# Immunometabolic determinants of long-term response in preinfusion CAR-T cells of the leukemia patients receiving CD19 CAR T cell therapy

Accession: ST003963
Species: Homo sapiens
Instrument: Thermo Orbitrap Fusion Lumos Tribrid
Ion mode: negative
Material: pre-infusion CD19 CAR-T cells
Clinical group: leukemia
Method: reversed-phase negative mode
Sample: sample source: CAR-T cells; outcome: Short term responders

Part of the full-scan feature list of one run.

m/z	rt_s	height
132.924	180	7.5e4
241.892	180	5.4e4
336.859	182	6.6e4
118.927	184	8.0e4
201.683	185	4.7e4
202.055	186	5.3e4
188.913	187	8.9e4
102.949	187	7.7e4
202.473	187	5.0e4
127.015	187	1.3e5
129.937	188	9.1e4
202.090	188	1.9e5
202.052	189	7.0e4
201.686	190	5.7e4
111.020	191	1.0e5
129.937	191	8.6e4
202.099	191	8.1e4
121.045	192	1.9e5
202.055	192	7.9e4
202.472	192	6.6e4
201.682	192	6.4e4
244.036	192	6.2e4
447.928	192	5.6e4
356.925	192	5.5e4
353.990	192	5.5e4
462.050	192	4.5e4
426.074	192	2.5e5
310.942	192	2.5e5
320.971	192	1.9e5
395.144	192	1.8e5
346.919	192	1.4e5
168.067	192	1.2e5
373.162	192	8.3e4
275.973	192	6.8e4
271.055	192	5.0e4
380.982	192	4.8e4
142.088	193	2.2e5
124.077	193	1.3e5
117.019	194	1.1e5
202.058	196	1.2e5
